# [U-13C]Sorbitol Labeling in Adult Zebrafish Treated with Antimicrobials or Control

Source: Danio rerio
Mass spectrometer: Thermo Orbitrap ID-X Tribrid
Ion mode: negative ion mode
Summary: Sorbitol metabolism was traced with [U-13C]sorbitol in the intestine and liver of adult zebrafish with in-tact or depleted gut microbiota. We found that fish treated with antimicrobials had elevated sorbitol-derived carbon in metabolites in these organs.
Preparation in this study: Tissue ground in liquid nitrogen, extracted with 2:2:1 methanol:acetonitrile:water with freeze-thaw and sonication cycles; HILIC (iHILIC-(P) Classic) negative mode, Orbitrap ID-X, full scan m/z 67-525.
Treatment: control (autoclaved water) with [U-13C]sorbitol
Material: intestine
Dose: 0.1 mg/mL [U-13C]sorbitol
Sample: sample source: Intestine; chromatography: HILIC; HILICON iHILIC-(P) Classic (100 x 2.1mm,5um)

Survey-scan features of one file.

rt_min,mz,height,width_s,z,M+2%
2.81,141.020,9.1e3,8,-,-
2.82,131.035,9.7e3,24,-,-
2.82,118.993,6.4e3,4,-,-
2.82,316.187,5.9e3,15,1,-
2.82,186.113,4.8e3,8,-,-
2.83,89.024,5.9e4,32,-,-
2.83,125.900,8.2e3,6,-,-
2.84,99.009,2.7e4,7,-,-
2.84,101.024,1.3e4,10,-,-
2.84,374.291,5.3e3,18,1,-
2.85,124.992,4.9e3,4,-,-
2.85,341.084,4.6e3,10,-,-
2.85,316.285,4.5e3,12,1,-
2.86,261.134,6.6e3,7,-,-
2.86,352.262,4.3e3,18,-,-
2.86,334.177,4.2e3,13,-,-
2.88,141.020,1.0e4,13,-,-
2.89,187.026,5.6e3,5,-,-
2.90,73.029,4.6e4,11,-,-
2.91,142.020,1.4e4,72,-,-
2.91,158.082,4.5e3,13,-,-
2.92,119.037,1.7e4,7,-,-
2.93,187.024,8.6e3,10,-,-
2.93,114.936,8.3e3,3,-,-
2.93,227.997,7.9e3,8,1,-
2.93,111.009,5.1e3,4,-,-
2.94,267.109,1.2e5,8,1,-
2.94,146.908,3.2e4,7,-,-
2.94,148.906,1.2e4,5,-,-
2.94,445.190,1.2e4,10,1,-
2.94,151.043,5.1e3,29,-,-
2.96,156.991,2.1e4,45,-,-
2.96,270.101,1.5e4,142,-,-
2.96,413.182,6.0e3,10,-,-
2.96,155.874,5.3e3,10,-,-
2.97,147.066,2.8e4,9,-,-
2.97,280.086,2.0e4,9,-,-
2.97,268.111,6.3e3,12,-,-
2.98,156.998,4.2e3,65,-,-
3.00,101.061,1.2e4,10,-,-
3.01,387.112,6.2e3,16,-,-
3.02,146.966,9.0e4,48,-,-
3.02,83.025,8.5e4,7,1,-
3.02,157.123,5.0e4,82,-,-
3.02,300.193,9.3e3,19,1,-
3.02,143.991,5.9e3,25,-,-
3.02,207.088,4.4e3,7,-,-
3.03,89.024,6.4e4,48,-,-
3.04,217.003,1.4e4,35,-,-
3.04,114.936,1.0e4,7,-,-
3.05,133.992,9.3e4,6,1,3
3.05,162.982,3.5e4,4,-,-
3.06,357.080,2.3e4,7,1,8
3.06,293.150,7.9e3,10,-,-
3.06,343.199,4.9e3,9,-,-
3.06,80.965,4.1e3,7,-,-
3.06,227.201,3.9e3,83,-,-
3.07,318.149,4.4e3,7,-,-
3.08,68.996,2.3e4,35,-,-
3.09,249.055,4.2e4,7,1,3
3.09,125.024,2.7e4,8,1,-
3.09,145.050,1.8e4,12,-,-
3.09,297.076,1.1e4,10,1,-
3.09,237.091,7.6e3,7,-,-
3.09,156.001,6.8e3,62,-,-
3.09,357.214,6.7e3,8,1,-
3.09,286.041,4.3e3,31,-,-
3.10,234.081,9.7e4,8,1,2
3.10,207.087,8.4e3,12,-,-
3.10,215.038,7.9e3,8,-,-
3.11,147.066,3.9e4,12,-,-
3.12,201.124,1.2e4,5,1,-
3.14,103.040,1.5e5,5,-,-
3.14,114.936,8.0e3,6,-,-
3.14,207.089,4.7e3,2,-,-
3.15,268.102,1.2e5,8,1,-
3.15,146.028,5.1e4,7,1,2
3.15,177.023,4.0e4,7,1,4
3.15,120.012,4.0e3,10,-,-
3.16,162.982,3.2e4,53,-,-
3.16,99.009,2.5e4,20,-,-
3.16,119.037,1.4e4,25,-,-
3.16,174.023,8.9e3,8,-,-
3.17,127.004,3.2e4,2,-,-
3.17,125.900,9.1e3,35,1,-
3.18,212.002,1.8e4,8,1,-
3.18,101.061,5.3e3,4,-,-
3.18,132.868,5.3e3,14,-,-
3.18,228.995,4.0e3,13,-,-
3.19,127.004,8.9e4,2,1,-
3.21,137.035,4.9e3,9,-,-
3.22,142.051,4.4e4,10,1,-
3.22,98.061,1.1e4,10,-,-
3.22,116.934,4.3e3,39,-,-
3.23,202.052,5.0e3,8,-,-
3.23,231.136,3.8e3,5,-,-
3.24,291.035,7.2e3,6,-,-
3.24,202.051,7.2e3,8,-,-
3.24,98.062,4.4e3,5,-,-
3.24,169.014,4.4e3,8,-,-
3.24,155.005,4.0e3,4,-,-
3.25,337.041,9.1e3,8,1,-
3.25,83.014,6.9e3,8,-,-
3.28,127.004,1.3e5,4,1,-
3.30,248.975,6.9e3,7,-,-
3.30,118.993,5.5e3,8,-,-
3.30,134.050,4.9e3,7,-,-
3.30,104.044,4.2e3,3,-,-
3.30,350.164,4.0e3,13,-,-
3.31,302.066,3.1e4,10,1,-
3.32,329.086,9.3e4,10,-,-
3.32,266.090,8.3e4,9,1,-
3.33,99.009,2.4e4,5,-,-
3.33,114.937,6.7e3,3,-,-
3.34,304.063,8.9e3,10,-,-
3.34,243.011,5.6e3,8,-,-
3.34,312.095,4.0e3,11,-,-
3.34,119.947,3.9e3,20,-,-
3.34,326.100,3.9e3,7,-,-
3.35,330.089,8.2e3,11,-,-
3.35,265.119,5.9e3,10,1,-
3.36,229.062,1.7e4,8,1,-
3.36,161.045,1.1e4,18,-,-
3.36,135.066,5.9e3,8,-,-
3.36,197.043,5.9e3,12,-,-
3.36,403.140,5.8e3,10,-,-
3.37,134.050,5.2e3,6,-,-
3.37,227.140,4.5e3,46,-,-
3.37,100.023,4.4e3,5,-,-
3.38,260.023,5.8e3,7,-,-
3.39,99.009,2.4e4,4,-,-
3.39,151.061,1.7e4,7,-,-
3.39,195.087,7.9e3,10,-,-
3.39,242.012,5.0e3,8,-,-
3.39,111.020,4.0e3,4,-,-
3.40,87.045,1.7e4,12,-,-
3.41,121.031,4.6e3,2,-,-
3.42,315.120,7.8e3,9,1,-
3.42,318.094,5.1e3,8,-,-
3.43,112.052,5.9e4,10,-,-
3.43,116.044,4.2e3,7,-,-
3.45,99.009,2.4e4,5,-,-
3.45,175.024,8.1e3,9,-,-
3.46,294.085,1.4e5,10,1,-
3.46,322.087,1.1e4,9,1,-
3.46,357.080,6.6e3,11,1,-
3.48,110.976,2.8e4,7,-,-
3.48,233.032,7.6e3,8,-,-
3.49,116.929,5.8e3,5,-,-
3.49,228.995,5.2e3,5,-,-
3.49,116.043,5.1e3,11,-,-
3.50,277.056,6.2e3,10,1,-
3.51,185.043,5.7e3,11,-,-
3.52,231.135,9.4e3,25,1,-
3.52,115.043,4.2e3,8,-,-
3.53,99.009,2.3e4,5,-,-
3.53,235.108,4.4e3,11,-,-
3.55,114.937,5.8e3,4,-,-
3.56,337.035,4.1e3,10,-,-
3.57,231.136,5.0e3,5,-,-
3.58,73.030,6.1e4,4,-,-
3.62,73.030,7.3e4,4,1,-
3.62,98.025,7.2e3,15,-,-
3.62,347.109,5.8e3,8,-,-
3.64,73.030,6.4e4,3,-,-
3.64,210.044,1.2e4,10,-,-
3.64,136.892,7.4e3,9,-,-
3.64,75.009,7.1e3,7,-,-
3.64,116.929,6.4e3,5,-,-
3.64,193.050,5.8e3,9,-,-
3.64,147.030,5.4e3,19,-,-
3.64,96.970,5.2e3,7,-,-
3.64,103.003,4.3e3,8,-,-
3.65,134.895,4.6e4,8,-,-
3.65,99.009,1.7e4,5,-,-
3.65,270.044,7.3e3,10,-,-
3.65,347.073,5.2e3,7,1,-
3.65,243.056,5.1e3,9,-,-
3.65,110.025,4.8e3,12,-,-
3.66,100.023,1.3e5,11,-,-
3.66,325.065,8.0e3,10,1,-
3.67,85.029,8.0e3,10,-,-
3.68,280.042,7.9e3,10,-,-
3.68,110.025,4.6e3,14,-,-
3.69,73.030,5.3e4,3,-,-
3.69,111.020,4.3e4,8,1,-
3.69,267.045,3.3e4,9,-,-
3.69,487.132,3.9e3,7,-,-
3.70,185.009,5.3e4,8,-,-
3.70,131.071,1.7e4,8,-,-
3.70,114.936,1.0e4,14,-,-
3.71,165.055,4.6e3,8,-,-
3.71,305.124,4.5e3,12,-,-
3.72,331.078,7.2e3,7,1,-
3.72,248.004,6.8e3,8,-,-
3.72,268.048,3.9e3,8,-,-
3.73,251.078,2.2e4,8,1,-
3.73,292.069,1.2e4,7,1,-
3.73,118.993,7.4e3,8,-,-
3.73,236.059,5.3e3,10,-,-
3.73,111.009,4.9e3,4,-,-
3.74,125.900,9.1e3,7,-,-
3.74,122.025,8.4e3,12,-,-
3.74,101.025,7.0e3,4,-,-
3.75,305.126,5.0e3,8,-,-
3.76,537.234,4.7e3,12,-,-
3.77,132.868,6.2e3,42,-,-
3.77,147.030,3.9e3,7,-,-
3.78,182.989,1.3e5,137,-,-
3.78,68.996,2.4e4,59,-,-
3.78,111.020,1.2e4,4,-,-
3.78,217.004,6.0e3,6,-,-
3.81,191.082,1.1e4,12,1,-
3.81,141.020,7.6e3,30,-,-
3.83,162.023,1.1e4,5,-,-
3.83,143.035,6.0e3,56,-,-
3.84,113.024,4.0e3,13,-,-
3.85,147.066,4.9e4,11,1,-
3.85,275.593,2.4e4,8,2,-
3.87,162.023,1.5e4,6,1,-
3.87,294.084,1.0e4,12,-,-
3.87,393.134,6.2e3,9,1,-
3.87,552.194,5.2e3,10,1,-
3.87,255.020,4.3e3,6,-,-
3.87,100.023,4.2e3,3,-,-
3.88,99.009,2.3e4,13,-,-
3.88,117.056,1.3e4,10,1,-
3.88,119.037,1.2e4,19,-,-
3.88,87.045,7.0e3,12,-,-
3.88,352.120,4.3e3,10,1,-
3.89,173.082,1.1e4,15,-,-
3.89,224.971,5.6e3,9,-,-
3.91,112.052,1.4e4,6,-,-
3.91,147.030,5.0e3,15,-,-
3.91,224.972,3.9e3,8,-,-
3.92,133.051,1.4e4,13,-,-
3.92,196.036,4.5e3,9,-,-
3.93,135.066,6.1e3,9,-,-
3.94,99.009,2.4e4,5,1,-
3.94,205.098,8.4e3,9,1,-
3.94,327.072,4.4e3,10,1,-
3.95,103.040,3.7e4,8,-,-
3.95,171.114,2.1e4,12,-,-
3.95,208.985,7.7e3,37,-,-
3.96,125.900,9.4e3,11,-,-
3.97,94.981,6.1e4,12,-,-
3.98,146.966,7.8e4,9,-,-
3.98,131.035,8.7e3,15,-,-
3.98,229.048,5.6e3,10,-,-
3.98,208.987,4.7e3,8,1,-
3.99,263.023,1.3e4,10,1,6
3.99,87.045,4.8e3,7,-,-
3.99,229.050,4.1e3,4,-,-
4.00,116.929,6.0e3,5,-,-
4.00,261.088,5.4e3,10,-,-
4.00,227.999,4.8e3,18,-,-
4.01,226.997,1.4e5,21,1,-
4.02,94.981,9.6e4,3,-,-
4.02,193.072,4.2e4,8,1,-
4.02,102.028,1.6e4,2,-,-
4.02,142.998,4.8e3,11,-,-
4.03,141.019,5.3e3,2,-,-
4.04,228.993,2.6e4,24,-,-
4.04,220.064,6.0e3,12,-,-
4.05,166.054,4.6e3,13,-,-
4.06,94.981,1.1e5,4,-,-
4.07,83.025,4.6e3,3,-,-
4.09,215.130,4.1e3,5,-,-
4.09,118.993,3.9e3,4,-,-
4.10,94.981,1.2e5,4,-,-
4.10,71.014,6.4e4,10,1,-
4.10,139.038,1.5e4,10,-,-
4.11,99.009,4.3e4,15,-,-
4.11,163.061,5.4e3,13,-,-
4.13,215.128,9.8e3,11,1,-
4.14,76.970,7.9e3,14,-,-
4.15,129.019,4.8e4,31,-,-
4.15,73.030,3.9e4,3,-,-
4.15,188.986,2.7e4,9,1,-
4.15,119.037,1.9e4,4,-,-
4.15,141.020,1.2e4,5,-,-
4.15,155.005,3.9e3,4,-,-
4.16,94.981,9.3e4,7,-,-
4.16,226.012,3.9e3,21,-,-
4.17,96.970,5.4e3,6,-,-
4.18,201.124,1.3e4,18,-,-
4.19,162.982,3.0e4,40,-,-
4.19,147.030,4.3e3,18,-,-
4.20,217.120,4.5e3,10,-,-
4.22,103.040,1.1e5,6,-,-
4.22,288.156,3.9e3,22,1,-
4.22,318.932,3.8e3,10,-,-
4.23,126.905,3.0e4,7,-,-
4.23,251.103,1.1e4,11,-,-
4.24,169.098,7.7e3,21,-,-
4.25,343.086,1.1e5,8,1,3
4.25,128.035,2.4e4,12,-,-
4.25,114.936,1.1e4,17,-,-
4.25,259.129,9.0e3,10,1,-
4.26,85.030,4.2e3,7,-,-
4.28,146.969,4.3e3,15,-,-
4.29,143.991,1.2e4,13,-,-
4.29,231.943,1.1e4,13,-,-
4.29,322.125,6.5e3,10,-,-
4.29,146.969,6.0e3,11,-,-
4.29,174.956,4.3e3,57,-,-
4.29,156.998,3.8e3,18,-,-
4.30,162.940,6.7e3,10,-,-
4.31,124.984,5.2e4,4,-,-
4.31,145.050,6.8e3,18,-,-
4.31,142.998,4.4e3,26,-,-
4.32,151.043,5.4e3,60,-,-
4.33,200.052,5.2e3,10,-,-
4.34,209.949,1.4e4,8,1,9
4.34,225.926,6.1e3,8,-,-
4.34,273.076,6.0e3,9,1,-
4.34,391.118,4.3e3,9,1,-
4.35,161.913,1.3e4,9,-,-
4.35,162.023,4.3e3,6,-,-
4.36,187.024,4.8e3,12,-,-
4.37,132.012,3.3e4,8,-,-
4.37,114.936,8.4e3,7,-,-
4.37,151.043,4.2e3,2,-,-
4.40,318.167,4.7e3,24,1,-
4.41,125.900,1.2e4,16,-,-
4.41,226.083,4.1e3,9,-,-
4.42,147.066,1.1e4,16,-,-
4.42,118.993,8.0e3,62,-,-
4.42,254.024,5.0e3,10,-,-
4.43,389.092,3.3e4,10,-,-
4.43,120.038,1.9e4,20,-,-
4.43,221.030,7.7e3,11,-,-
4.43,254.008,4.5e3,19,-,-
4.45,217.119,2.0e4,20,-,-
4.45,253.031,1.1e4,29,1,-
4.47,390.094,5.7e3,9,1,-
4.48,117.019,5.2e3,26,-,-
4.49,221.032,3.9e3,8,-,-
4.50,104.043,8.5e4,9,1,3
4.53,185.044,5.4e3,5,1,-
4.54,254.051,8.6e3,8,-,-
4.54,251.077,4.9e3,9,1,-
4.55,99.009,3.4e4,4,1,-
4.56,166.018,1.5e5,9,1,2
4.56,201.126,5.5e3,7,1,-
4.57,281.099,4.2e4,14,1,-
4.57,185.043,9.8e3,11,1,-
4.57,103.043,9.1e3,6,-,-
4.57,295.067,4.0e3,10,-,-
4.58,99.009,3.6e4,2,1,-
4.58,151.043,3.9e3,14,-,-
4.59,143.035,1.3e4,2,-,-
4.59,181.071,6.0e3,10,-,-
4.60,83.025,4.8e3,4,-,-
4.60,112.052,4.7e3,5,-,-
4.61,89.025,8.1e4,9,-,-
4.62,130.051,1.1e4,13,-,-
4.62,114.936,8.5e3,16,-,-
4.62,231.549,6.4e3,8,2,-
4.63,226.997,6.4e4,12,-,-
4.63,147.030,5.9e3,4,-,-
4.63,254.080,5.4e3,9,-,-
4.63,220.119,3.9e3,9,-,-
4.64,228.993,1.1e4,17,1,-
4.64,208.985,5.4e3,16,-,-
4.65,151.026,5.1e4,7,1,1
4.65,123.902,3.6e4,68,-,-
4.65,111.009,1.4e4,17,1,-
4.66,99.009,4.4e4,7,-,-
4.66,263.023,3.7e4,9,1,4
4.67,88.040,1.2e4,10,-,-
4.67,125.900,1.1e4,8,-,-
4.67,176.096,7.4e3,5,-,-
4.67,179.067,5.5e3,13,-,-
4.67,226.012,5.1e3,12,-,-
4.68,152.048,7.7e3,10,-,-
4.68,180.030,7.7e3,13,-,-
4.68,217.004,7.5e3,7,-,-
4.69,147.030,6.5e3,10,-,-
4.69,165.019,6.3e3,10,-,-
4.69,133.050,4.1e3,13,-,-
4.70,143.035,1.1e5,8,1,-
4.70,173.009,1.0e4,21,1,-
4.70,99.045,9.2e3,8,-,-
4.70,141.020,7.0e3,46,-,-
4.70,217.121,6.2e3,4,-,-
4.71,102.056,4.8e4,8,-,-
4.71,88.041,8.2e3,5,-,-
4.71,112.988,5.8e3,7,-,-
4.71,157.098,4.7e3,10,-,-
4.71,244.130,4.7e3,14,-,-
4.72,190.035,6.7e3,16,-,-
4.72,118.051,4.5e3,8,-,-
4.73,210.044,2.9e4,9,1,4
4.73,112.052,4.2e3,7,-,-
4.74,173.010,4.3e3,7,-,-
4.75,206.103,1.1e4,8,-,-
4.75,165.030,6.0e3,8,1,-
4.76,263.041,3.9e3,14,-,-
4.77,89.052,4.1e3,3,-,-
